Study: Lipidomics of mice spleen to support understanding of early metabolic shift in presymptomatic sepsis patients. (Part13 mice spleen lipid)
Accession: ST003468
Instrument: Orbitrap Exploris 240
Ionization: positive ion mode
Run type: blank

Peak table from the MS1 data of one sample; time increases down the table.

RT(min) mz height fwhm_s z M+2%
16.08 824.770 2.3e5 9 1 -
16.08 810.756 1.4e5 6 1 -
16.08 789.637 1.1e5 7 1 -
16.08 774.667 1.0e5 6 - -
16.08 836.622 7.1e4 11 - -
16.08 453.343 5.9e4 5 - -
16.08 519.139 5.5e4 4 - -
16.08 738.043 5.1e4 4 - -
16.08 864.635 5.0e4 5 - -
16.10 820.600 8.5e4 10 - -
16.10 744.652 8.0e4 20 - -
16.10 840.626 5.8e4 3 - -
16.10 1071.790 5.2e4 7 - -
16.11 920.913 9.2e4 5 - -
16.11 985.232 6.9e4 16 - -
16.12 847.823 7.3e4 6 - -
16.12 371.163 6.4e4 21 - -
16.12 927.688 6.4e4 17 - -
16.12 951.877 6.3e4 4 - -
16.12 224.956 5.6e4 22 - -
16.12 950.875 5.6e4 4 - -
16.12 485.388 4.9e4 14 - -
16.13 894.809 1.1e5 5 1 -
16.13 850.784 9.3e4 10 - -
16.13 799.679 7.5e4 8 - -
16.13 800.681 7.0e4 7 - -
16.13 835.617 5.9e4 10 - -
16.13 760.546 5.9e4 6 - -
16.13 775.563 4.9e4 4 - -
16.14 794.723 1.8e5 7 1 -
16.14 1063.797 6.6e4 4 2 -
16.14 894.662 5.5e4 6 - -
16.14 836.769 5.0e4 7 - -
16.14 723.582 4.9e4 3 - -
16.15 847.758 8.0e4 11 - -
16.15 688.520 7.0e4 11 - -
16.15 281.905 5.6e4 16 - -
16.15 815.652 5.0e4 6 - -
16.15 406.389 4.8e4 10 - -
16.16 822.749 5.6e4 7 - -
16.17 820.737 2.1e5 9 - -
16.17 825.695 1.2e5 7 - -
16.17 928.833 1.0e5 5 1 -
16.17 947.960 5.8e4 3 - -
16.18 872.770 2.0e5 7 1 -
16.18 876.800 9.8e4 8 - -
16.18 878.728 9.3e4 4 - -
16.18 210.110 7.7e4 81 - -
16.18 848.765 6.6e4 6 - -
16.18 841.668 6.4e4 8 - -
16.18 491.309 5.6e4 15 - -
16.18 624.237 5.6e4 14 - -
16.18 617.385 5.3e4 5 - -
16.18 848.629 5.1e4 6 - -
16.20 903.740 1.3e5 7 1 -
16.20 954.845 1.2e5 7 1 -
16.20 914.676 7.1e4 11 - -
16.20 851.710 6.8e4 9 - -
16.20 920.718 6.4e4 5 - -
16.20 477.302 6.4e4 5 - -
16.20 893.702 6.1e4 4 - -
16.20 821.603 6.0e4 4 - -
16.20 902.816 5.9e4 5 - -
16.20 793.581 5.8e4 7 - -
16.20 940.829 5.5e4 5 - -
16.20 745.456 5.5e4 9 - -
16.21 846.755 1.2e5 11 - -
16.21 877.726 9.7e4 7 - -
16.21 784.732 7.4e4 12 - -
16.21 587.868 6.1e4 9 - -
16.21 595.372 5.0e4 8 - -
16.21 705.213 4.8e4 10 - -
16.22 821.742 1.1e5 10 - -
16.22 643.151 7.4e4 9 - -
16.22 830.609 7.1e4 6 - -
16.22 791.589 7.0e4 21 - -
16.22 242.925 6.8e4 17 - -
16.22 815.598 5.9e4 7 - -
16.22 469.296 5.8e4 15 - -
16.22 743.547 5.7e4 6 - -
16.22 615.455 5.7e4 15 - -
16.22 346.881 5.0e4 10 - -
16.23 838.785 2.2e5 9 - -
16.23 1465.417 1.1e5 3 - -
16.23 736.754 1.1e5 7 1 -
16.23 919.715 9.6e4 5 - -
16.23 956.709 6.3e4 5 - -
16.23 798.926 6.0e4 5 - -
16.23 780.780 5.7e4 7 - -
16.23 700.520 5.1e4 13 - -
16.24 787.677 2.3e5 9 1 21
16.24 1480.454 1.7e5 3 1 -
16.24 1466.420 1.7e5 4 1 105
16.24 701.861 7.6e4 15 - -
16.24 765.060 6.3e4 5 - -
16.24 584.437 5.1e4 12 - -
16.25 803.652 1.0e5 9 1 -
16.25 1100.813 8.9e4 5 1 -
16.25 864.800 7.9e4 9 1 -
16.26 808.739 1.6e5 7 1 -
16.26 1102.314 8.5e4 3 - -
16.26 277.910 5.1e4 5 - -
16.26 256.300 4.8e4 7 - -
16.27 813.694 9.3e4 9 1 -
16.27 788.577 5.0e4 5 - -
16.28 623.803 6.2e4 7 - -
16.28 847.618 5.6e4 11 - -
16.28 836.623 5.2e4 5 - -
16.28 691.506 5.1e4 13 - -
16.29 243.942 9.6e4 69 - -
16.29 1062.780 6.2e4 9 - -
16.29 895.000 5.9e4 11 - -
16.29 578.437 5.3e4 17 - -
16.29 890.816 5.2e4 4 - -
16.31 350.254 6.7e4 6 - -
16.32 982.864 1.5e5 8 1 -
16.33 931.757 1.8e5 5 1 -
16.33 948.734 8.6e4 7 - -
16.33 688.521 5.8e4 8 - -
16.33 796.581 5.2e4 7 - -
16.34 607.458 7.8e4 10 - -
16.34 777.575 7.1e4 9 - -
16.34 372.244 5.9e4 25 - -
16.36 759.900 2.2e5 5 - -
16.36 584.473 1.7e5 381 - -
16.36 643.485 1.5e5 8 - -
16.36 483.409 1.4e5 17 - -
16.36 521.328 1.4e5 13 - -
16.36 513.322 1.3e5 9 - -
16.36 724.538 1.3e5 12 - -
16.37 558.421 2.3e5 9 - -
16.37 868.645 2.2e5 4 - -
16.37 220.935 2.2e5 199 - -
16.37 716.437 2.0e5 117 - -
16.37 798.594 1.8e5 7 - -
16.37 646.473 1.8e5 7 - -
16.37 570.547 1.7e5 3 - -
16.37 748.545 1.7e5 7 - -
16.37 616.463 1.7e5 398 - -
16.37 278.893 1.6e5 282 - -
16.37 355.070 1.4e5 11 - -
16.37 893.546 1.4e5 7 - -
16.37 540.410 1.4e5 4 - -
16.37 839.624 1.3e5 17 1 -
16.37 245.100 1.2e5 51 - -
16.37 704.213 1.2e5 11 - -
16.37 774.563 1.1e5 13 - -
16.37 856.637 1.1e5 5 - -
16.37 373.098 1.1e5 18 - -
16.37 721.205 1.1e5 9 - -
16.37 734.529 1.0e5 8 - -
16.38 660.490 2.3e5 7 - -
16.38 533.280 2.3e5 4 - -
16.38 614.484 2.2e5 368 - -
16.38 777.235 2.0e5 7 - -
16.38 810.603 1.9e5 17 2 -
16.38 227.452 1.9e5 4 - -
16.38 720.873 1.9e5 5 - -
16.38 426.343 1.8e5 51 - -
16.38 658.510 1.8e5 9 - -
16.38 843.813 1.8e5 3 - -
16.38 514.395 1.7e5 164 - -
16.38 856.306 1.7e5 6 - -
16.38 745.547 1.6e5 7 - -
16.38 396.332 1.6e5 15 - -
16.38 864.526 1.5e5 8 - -
16.38 964.710 1.4e5 5 - -
16.38 394.353 1.4e5 31 - -
16.38 628.499 1.3e5 10 - -
16.38 464.131 1.3e5 5 - -
16.38 499.314 1.2e5 8 - -
16.38 406.121 1.2e5 9 - -
16.38 571.462 1.2e5 28 - -
16.38 450.415 1.2e5 10 - -
16.38 952.579 1.1e5 142 - -
16.38 652.411 1.1e5 9 - -
16.38 739.887 1.1e5 8 - -
16.39 892.713 2.0e5 4 - -
16.39 299.062 1.8e5 123 - -
16.39 644.495 1.7e5 13 - -
16.39 781.582 1.5e5 9 - -
16.39 758.666 1.4e5 10 - -
16.39 672.411 1.3e5 81 - -
16.39 408.368 1.2e5 51 - -
16.39 643.150 1.2e5 5 - -
16.39 301.141 1.2e5 26 - -
16.39 700.427 1.1e5 223 - -
16.39 681.846 1.1e5 7 - -
16.39 445.345 9.0e4 7 - -
16.39 535.336 8.9e4 7 - -
16.39 551.345 8.5e4 9 - -
16.40 1499.413 2.2e5 4 - -
16.40 704.515 1.6e5 10 - -
16.40 854.731 1.5e5 10 - -
16.40 549.415 1.4e5 5 - -
16.40 1034.678 1.4e5 14 - -
16.40 778.915 1.3e5 11 - -
16.40 382.317 1.3e5 8 - -
16.40 753.562 1.3e5 7 - -
16.42 878.816 2.1e5 7 1 -
16.42 839.790 1.8e5 7 - -
16.42 688.521 1.1e5 19 - -
16.42 760.551 1.0e5 4 - -
16.43 817.669 1.8e5 5 1 -
16.43 798.262 1.2e5 14 - -
16.43 602.448 1.2e5 43 - -
16.43 744.652 1.1e5 3 - -
16.43 672.526 5.2e4 20 - -
16.44 827.710 1.9e5 5 - -
16.44 843.684 8.9e4 5 - -
16.44 597.224 7.3e4 27 - -
16.44 607.458 6.7e4 14 - -
16.44 757.648 5.9e4 24 - -
16.44 212.143 5.8e4 26 - -
16.44 556.175 5.5e4 24 - -
16.45 904.832 2.0e5 6 1 -
16.45 916.833 1.2e5 5 1 -
16.45 869.699 1.1e5 5 1 -
16.45 890.817 9.4e4 6 - -
16.45 282.905 4.9e4 12 - -
16.45 953.581 4.8e4 5 - -
16.46 905.757 2.0e5 5 1 -
16.46 895.715 1.7e5 5 - -
16.46 789.576 7.9e4 8 - -
16.46 832.240 6.2e4 9 - -
16.46 494.442 6.0e4 26 - -
16.46 847.618 5.2e4 14 - -
16.46 897.722 5.0e4 3 - -
16.47 956.865 1.8e5 5 1 38
16.47 921.731 1.4e5 5 1 -
16.47 942.848 8.1e4 4 1 -
16.48 1176.330 6.7e4 3 - -
16.48 832.607 6.2e4 7 - -
16.48 674.504 6.0e4 16 - -
16.48 818.595 5.8e4 15 - -
16.48 927.688 5.2e4 3 - -
16.49 425.364 5.6e4 15 - -
16.50 832.687 9.4e4 7 - -
16.51 933.694 6.0e4 12 - -
16.51 956.710 5.6e4 9 - -
16.53 731.037 6.5e4 7 - -
16.53 780.572 5.1e4 7 - -
16.53 568.349 4.9e4 7 - -
16.54 831.684 1.4e5 8 - -
16.54 743.679 5.4e4 15 - -
16.55 764.786 1.0e5 5 - -
16.55 469.296 6.4e4 25 - -
16.55 665.461 5.7e4 9 - -
16.55 914.677 5.6e4 9 - -
16.55 934.030 5.1e4 5 - -
16.55 821.602 5.1e4 5 - -
16.55 300.202 4.8e4 20 - -
16.56 841.726 1.0e5 6 1 -
16.56 892.832 8.6e4 7 - -
16.56 981.597 5.3e4 13 - -
16.56 578.437 5.3e4 9 - -
16.57 569.433 5.4e4 11 - -
16.57 256.300 5.1e4 9 - -
16.57 920.668 4.8e4 9 - -
16.58 835.619 6.4e4 10 - -
16.58 937.572 6.2e4 25 - -
16.58 554.427 6.0e4 14 - -
16.58 786.576 5.8e4 6 - -
16.58 441.887 5.0e4 7 - -
16.59 862.786 9.2e4 8 1 -
16.59 733.547 8.4e4 43 - -
16.59 731.536 8.3e4 15 - -
16.59 745.261 6.5e4 7 - -
16.59 893.837 6.4e4 6 - -
16.59 850.253 6.4e4 6 - -
16.59 701.409 5.6e4 14 - -
16.60 954.833 1.6e5 5 1 -
16.60 959.788 8.6e4 7 1 -
16.60 1010.895 8.5e4 7 - -
16.60 978.761 5.9e4 16 - -
16.61 1071.792 6.6e4 18 - -
16.61 975.763 5.8e4 6 - -
16.61 867.741 4.9e4 5 - -
16.62 585.443 7.1e4 3 - -
16.62 477.302 6.9e4 19 - -
16.62 224.956 5.4e4 18 - -
16.62 865.529 5.4e4 11 - -
16.63 612.163 5.7e4 13 - -
16.63 691.506 5.6e4 6 - -
16.63 894.663 5.6e4 20 - -
16.63 862.624 5.6e4 4 - -
16.67 830.608 7.7e4 10 - -
16.67 869.645 6.2e4 26 - -
16.69 789.577 8.5e4 7 - -
16.69 702.537 8.0e4 24 - -
16.69 788.576 7.8e4 7 - -
16.69 801.588 7.2e4 15 - -
16.69 587.868 7.1e4 18 - -
16.69 701.860 7.0e4 26 - -
16.69 551.345 5.8e4 22 - -
16.69 832.240 5.6e4 11 - -
16.69 281.052 5.5e4 13 - -
16.69 920.558 5.3e4 14 - -
16.69 673.414 5.3e4 20 - -
16.69 914.680 5.3e4 9 - -
16.70 918.848 1.3e5 5 1 -
16.70 875.318 6.9e4 7 - -
16.70 794.083 6.5e4 5 - -
16.70 614.410 6.1e4 25 - -
16.70 543.842 5.9e4 10 - -
16.70 578.437 5.7e4 10 - -
16.70 775.565 5.6e4 8 - -
16.71 871.714 2.1e5 4 1 -
16.71 897.730 1.8e5 5 1 -
16.71 923.746 1.6e5 5 1 -
16.71 892.831 1.5e5 5 1 -
16.71 944.864 1.2e5 5 1 -
16.71 628.385 9.6e4 66 - -
16.71 783.576 7.9e4 5 - -
16.71 743.545 7.3e4 10 - -
16.71 792.575 6.2e4 13 - -
16.71 639.659 5.9e4 16 - -
16.71 363.311 5.9e4 22 - -
16.71 1042.771 5.8e4 11 - -
16.72 930.848 8.7e4 7 - -
16.72 424.897 8.3e4 118 - -
16.72 672.491 5.8e4 22 - -
16.72 491.309 5.7e4 24 - -
16.73 346.009 7.3e4 26 - -
16.73 257.197 6.0e4 16 - -
16.73 1013.750 5.9e4 22 - -
16.73 584.438 5.3e4 10 - -
16.74 820.603 6.3e4 16 - -
16.74 1072.297 6.2e4 25 - -
16.74 557.348 4.9e4 12 - -
16.76 492.884 5.3e4 24 - -
16.76 436.261 5.1e4 3 - -
16.77 569.434 6.1e4 5 - -
16.77 298.083 5.0e4 5 - -
16.78 817.943 8.9e4 16 - -
16.78 232.897 5.1e4 11 - -
16.79 287.200 6.7e4 28 - -
16.79 413.266 5.6e4 97 - -
16.79 855.970 5.2e4 8 - -
16.80 791.589 7.7e4 25 - -
16.80 796.582 6.9e4 16 - -
16.81 760.549 6.2e4 6 - -
16.81 824.602 5.0e4 3 - -
16.81 474.380 4.8e4 5 - -
16.82 859.715 8.8e4 6 - -
16.82 636.981 5.3e4 3 - -
16.82 663.166 5.2e4 13 - -
16.82 603.453 4.9e4 8 - -
16.83 843.742 2.0e5 7 1 -
16.83 554.427 6.3e4 11 - -
16.83 521.829 4.8e4 7 - -
16.84 579.362 6.7e4 9 - -
16.84 445.346 5.6e4 11 - -
16.84 492.405 5.0e4 12 - -
16.85 920.863 1.2e5 6 - -
16.85 796.741 7.3e4 14 - -
16.85 321.264 7.0e4 97 - -
16.85 765.062 6.8e4 15 - -
16.85 425.914 6.8e4 28 - -
16.85 469.393 6.7e4 28 - -
16.85 717.440 6.6e4 98 - -
16.85 541.450 6.4e4 20 - -
16.85 743.678 5.7e4 16 - -
16.86 703.709 1.8e5 4 - -
16.86 731.741 1.6e5 4 - -
16.86 864.800 1.6e5 6 1 -
16.86 777.574 1.5e5 5 - -
16.86 936.569 1.4e5 276 - -
16.86 272.944 1.3e5 53 - -
16.86 543.340 1.3e5 37 - -
16.86 908.551 1.1e5 33 - -
16.86 832.610 1.0e5 5 - -
16.86 786.576 1.0e5 9 - -
16.86 683.601 9.7e4 9 - -
16.86 540.411 9.6e4 22 - -
16.86 890.816 9.5e4 5 - -
16.86 782.580 9.2e4 25 - -
16.86 898.666 8.8e4 13 - -
16.86 776.573 8.6e4 26 - -
16.86 718.729 8.6e4 4 - -
16.86 615.488 7.2e4 28 - -
16.86 1048.803 6.7e4 19 - -
16.86 702.633 6.0e4 7 - -
16.86 225.043 5.8e4 30 - -
16.86 345.898 5.7e4 17 - -
16.86 534.283 5.5e4 44 - -
16.86 666.686 5.5e4 6 - -
16.86 291.253 5.5e4 6 - -
16.88 424.363 1.7e5 276 1 -
16.88 818.278 1.3e5 14 - -
16.88 701.527 1.3e5 13 - -
16.88 386.378 1.2e5 3 - -
16.88 820.500 1.2e5 40 1 -
16.88 776.473 1.1e5 7 - -
16.88 749.549 1.1e5 6 - -
16.88 788.681 1.1e5 7 - -
16.88 760.225 1.1e5 7 - -
16.88 419.316 1.0e5 12 - -
16.88 654.333 1.0e5 13 - -
16.88 687.507 9.8e4 6 - -
